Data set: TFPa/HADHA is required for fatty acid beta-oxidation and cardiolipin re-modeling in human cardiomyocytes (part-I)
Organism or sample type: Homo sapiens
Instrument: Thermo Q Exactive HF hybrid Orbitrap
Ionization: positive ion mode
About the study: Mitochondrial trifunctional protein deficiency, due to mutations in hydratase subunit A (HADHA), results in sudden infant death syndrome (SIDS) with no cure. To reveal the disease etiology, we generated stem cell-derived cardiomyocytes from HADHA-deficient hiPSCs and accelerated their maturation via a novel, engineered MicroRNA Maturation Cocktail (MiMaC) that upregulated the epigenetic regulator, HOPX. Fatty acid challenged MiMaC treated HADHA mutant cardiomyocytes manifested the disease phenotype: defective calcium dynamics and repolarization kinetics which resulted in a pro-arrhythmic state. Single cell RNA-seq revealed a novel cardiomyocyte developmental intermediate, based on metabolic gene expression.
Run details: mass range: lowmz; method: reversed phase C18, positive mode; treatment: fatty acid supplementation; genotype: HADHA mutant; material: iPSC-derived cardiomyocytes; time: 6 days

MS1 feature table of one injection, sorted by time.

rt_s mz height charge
42 385.3172 5.6e5 1
42 442.4002 5.0e5 -
42 216.1953 2.8e5 -
42 253.0825 1.7e5 -
42 363.2616 1.3e6 1
42 339.2277 2.6e5 -
43 214.1017 5.9e5 -
43 214.2520 5.7e5 -
43 259.1473 3.8e5 -
43 241.1731 1.7e6 -
43 316.2844 1.1e6 1
43 361.3423 7.2e5 1
43 338.2665 6.4e5 1
43 298.2740 4.4e5 -
44 230.2477 9.0e5 -
44 288.2894 5.1e5 -
44 227.2004 3.0e5 -
44 270.2426 2.5e5 -
44 384.2855 2.0e5 -
44 359.3265 1.7e5 -
44 414.3211 1.7e6 1
44 493.3746 9.8e5 1
44 294.2426 9.0e5 1
44 437.3120 8.3e5 1
44 340.2955 7.8e5 -
44 261.2211 5.8e5 -
44 383.3633 4.4e5 -
44 280.2634 3.2e5 -
44 296.2582 3.2e5 -
44 314.2689 2.6e5 -
44 339.3004 2.5e5 -
44 272.2581 2.4e5 -
44 316.2245 1.8e5 -
44 305.2588 1.6e5 -
45 198.1766 2.1e5 -
46 125.0710 1.5e5 -
47 331.2167 5.0e5 1
48 146.9803 1.8e5 -
48 166.0975 4.5e5 1
49 342.3200 1.6e5 -
50 233.1117 3.2e5 -
50 274.0354 2.1e5 -
51 396.3107 3.6e5 1
51 315.2316 1.7e5 -
52 440.3368 3.9e5 1
53 156.1131 7.5e5 -
53 294.2426 5.6e5 1
53 131.1627 4.5e5 -
53 196.1597 1.6e5 -
55 339.3004 2.4e5 -
55 374.2688 2.0e5 1
55 346.2373 1.9e5 1
56 304.2997 1.5e6 1
56 556.2825 1.0e6 1
56 511.2241 8.5e5 1
56 533.2060 5.9e5 1
56 344.2583 3.9e5 1
56 446.3260 3.1e5 1
56 396.3106 3.0e5 -
56 555.2616 2.9e5 -
56 528.2506 1.7e5 -
56 281.1895 1.6e5 -
57 316.2268 5.9e5 1
57 796.4910 1.5e5 1
58 214.0990 5.6e5 -
58 200.2007 3.7e5 -
58 194.1175 4.7e5 -
58 294.2063 3.5e5 -
58 320.2558 1.7e6 1
58 422.3261 7.2e5 1
58 342.3104 4.4e5 1
58 359.3265 3.1e5 1
58 263.2368 2.8e5 1
58 385.3786 1.8e5 -
59 412.3208 1.6e5 -
60 422.3736 9.7e5 1
61 466.3524 1.7e5 1
61 544.3397 2.4e5 1
62 318.2401 8.7e5 1
62 520.3391 2.8e5 1
62 214.1086 1.6e5 -
62 341.3160 1.6e6 1
62 383.3628 3.6e5 1
62 340.2954 2.5e5 1
62 502.2925 2.3e5 1
63 374.3261 1.6e5 -
64 318.2999 2.8e5 1
64 146.0633 1.8e5 -
65 313.1431 5.9e5 1
65 358.2010 5.2e5 1
65 335.1252 1.8e5 -
66 135.0837 1.5e5 -
67 341.3161 1.1e6 1
67 318.2401 6.0e5 1
67 371.2489 3.9e5 1
67 307.2167 3.7e5 1
67 383.3630 2.7e5 1
67 258.0974 2.0e5 -
67 340.2956 1.8e5 -
67 184.0995 5.2e5 1
